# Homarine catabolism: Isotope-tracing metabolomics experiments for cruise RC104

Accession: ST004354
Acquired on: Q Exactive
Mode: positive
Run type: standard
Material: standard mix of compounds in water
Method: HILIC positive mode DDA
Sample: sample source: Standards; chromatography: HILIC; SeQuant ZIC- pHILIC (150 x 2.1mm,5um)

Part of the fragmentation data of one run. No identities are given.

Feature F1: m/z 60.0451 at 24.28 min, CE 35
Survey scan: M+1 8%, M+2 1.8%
m/z: 60.045 60.082
intensity: 999 5

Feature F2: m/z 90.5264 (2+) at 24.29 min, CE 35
m/z: 56.966 60.045 67.511 70.066 72.045 72.082 73.085 76.516 79.019 88.024
intensity: 722 99 219 94 93 999 127 171 208 134

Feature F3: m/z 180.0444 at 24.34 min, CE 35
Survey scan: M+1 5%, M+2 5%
m/z: 97.992 116.002 134.013 152.023 153.010 156.987 174.985 174.991 174.999 175.006
intensity: 66 244 714 193 76 999 639 104 211 65

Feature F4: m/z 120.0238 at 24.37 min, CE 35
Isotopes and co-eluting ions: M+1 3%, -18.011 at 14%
m/z: 57.990 70.077 96.024 97.008 102.092 120.024
intensity: 38 47 97 570 39 999

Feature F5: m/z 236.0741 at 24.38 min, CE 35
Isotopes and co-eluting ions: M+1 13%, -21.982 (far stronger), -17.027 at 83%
m/z: 64.953 141.001 194.941 210.918 212.953 212.988 219.047 227.015 230.955 236.072
intensity: 213 593 655 578 288 730 999 268 861 347

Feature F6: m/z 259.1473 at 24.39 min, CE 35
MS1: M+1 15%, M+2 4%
m/z: 83.055 106.049 139.072 212.989 214.939 218.856 218.869 235.972 236.005 250.949
intensity: 356 306 313 841 381 730 900 999 825 553

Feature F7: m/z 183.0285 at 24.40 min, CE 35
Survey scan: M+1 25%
m/z: 81.070 123.081 136.997 154.010 155.007 156.987 160.013 165.091 174.998 178.023
intensity: 35 37 783 56 999 263 288 32 101 484

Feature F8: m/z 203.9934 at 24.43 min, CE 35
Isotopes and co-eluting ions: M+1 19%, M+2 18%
m/z: 136.950 136.988 154.998 160.004 162.929 173.009 178.014 180.978 196.025 198.988
intensity: 49 70 999 38 34 286 616 37 44 69

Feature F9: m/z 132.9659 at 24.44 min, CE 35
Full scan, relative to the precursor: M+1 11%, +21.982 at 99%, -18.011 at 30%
m/z: 53.993 70.047 72.082 73.078 73.081 88.022
intensity: 190 180 999 185 206 205

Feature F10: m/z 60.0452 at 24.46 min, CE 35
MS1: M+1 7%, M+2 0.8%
m/z: 60.045 60.082
intensity: 999 6

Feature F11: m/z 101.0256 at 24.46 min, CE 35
m/z: 55.055 56.050 57.046 59.061 59.962 60.045 73.077 84.045 84.069 101.025
intensity: 44 237 49 999 56 148 34 99 64 196

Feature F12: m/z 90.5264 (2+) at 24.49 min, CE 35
m/z: 56.966 60.045 67.511 72.045 72.082 73.085 76.516 79.019 85.521 88.024
intensity: 605 115 154 114 999 192 223 205 93 113

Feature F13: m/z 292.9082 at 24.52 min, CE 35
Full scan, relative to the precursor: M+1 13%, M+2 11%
m/z: 128.954 215.966 226.936 266.929 288.057 292.908
intensity: 999 55 110 11 19 206

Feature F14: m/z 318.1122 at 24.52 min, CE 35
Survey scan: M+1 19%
m/z: 248.044 254.033 270.064 272.044 272.080 288.075 290.091 292.923 295.096 313.107
intensity: 324 177 146 116 152 167 613 405 628 999

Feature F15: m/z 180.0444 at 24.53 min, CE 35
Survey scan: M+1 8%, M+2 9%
m/z: 56.966 116.002 134.013 152.023 156.987 156.996 157.029 174.985 174.999 175.006
intensity: 48 218 999 243 827 133 81 691 231 54

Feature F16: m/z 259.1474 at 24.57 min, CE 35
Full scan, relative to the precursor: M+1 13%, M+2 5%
m/z: 54.085 80.023 83.878 212.989 218.859 218.871 250.948
intensity: 323 297 312 691 622 999 633

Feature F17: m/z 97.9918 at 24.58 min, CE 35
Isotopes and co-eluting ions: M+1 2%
m/z: 56.966 74.976 81.045
intensity: 999 14 12

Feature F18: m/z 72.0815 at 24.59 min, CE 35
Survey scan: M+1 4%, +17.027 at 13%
m/z: 53.039 55.055 56.050 57.058 72.081
intensity: 6 289 8 100 999

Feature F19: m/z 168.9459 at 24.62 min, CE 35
m/z: 62.982 81.070 102.022 107.086 123.117 128.019 128.954 136.046 146.030 164.040
intensity: 12 11 13 12 14 14 999 10 23 14

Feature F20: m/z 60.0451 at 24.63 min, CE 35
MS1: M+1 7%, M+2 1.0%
m/z: 60.045 60.082
intensity: 999 6

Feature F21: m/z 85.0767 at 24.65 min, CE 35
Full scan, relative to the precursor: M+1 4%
m/z: 58.066 68.050 70.016 85.077
intensity: 208 114 8 999

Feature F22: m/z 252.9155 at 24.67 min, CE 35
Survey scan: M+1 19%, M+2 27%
m/z: 58.017 62.982 65.042 85.055 104.925 128.954 150.176 212.939 226.937
intensity: 12 14 10 12 12 999 11 14 260

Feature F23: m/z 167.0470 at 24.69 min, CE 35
m/z: 84.012 102.022 104.002 120.033 122.012 126.078 128.954 140.022 145.028 163.038
intensity: 62 795 57 678 257 188 159 150 999 308

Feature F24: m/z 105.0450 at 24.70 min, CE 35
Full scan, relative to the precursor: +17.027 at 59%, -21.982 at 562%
m/z: 53.976 57.045 65.092 67.019 87.056 95.050
intensity: 281 362 303 255 999 698

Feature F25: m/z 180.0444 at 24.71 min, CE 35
m/z: 62.982 97.992 116.002 134.013 152.023 156.987 157.028 174.985 174.991 174.998
intensity: 91 83 294 868 262 999 79 651 131 233

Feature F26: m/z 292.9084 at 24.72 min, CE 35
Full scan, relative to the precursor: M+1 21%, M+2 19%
m/z: 128.954 216.753 226.937 252.931 266.929 288.058 292.907
intensity: 999 31 94 11 17 26 213

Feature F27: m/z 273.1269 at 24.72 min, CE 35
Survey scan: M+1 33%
m/z: 52.051 70.926 95.865 128.954 201.951 220.956 227.019 234.940 249.757 254.920
intensity: 151 150 172 880 184 999 216 171 179 216

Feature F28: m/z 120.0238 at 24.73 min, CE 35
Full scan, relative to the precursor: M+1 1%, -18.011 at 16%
m/z: 57.066 70.048 73.054 78.998 96.024 97.008 120.024
intensity: 47 49 41 80 85 637 999

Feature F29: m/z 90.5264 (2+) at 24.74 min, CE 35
m/z: 56.966 60.045 67.511 72.045 72.081 73.085 76.516 79.018 85.521 88.024
intensity: 486 114 178 98 999 173 294 158 86 88

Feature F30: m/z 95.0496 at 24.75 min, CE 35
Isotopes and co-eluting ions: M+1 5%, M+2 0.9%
m/z: 53.039 67.055 72.029 77.039 81.034 95.050
intensity: 18 28 23 23 12 999
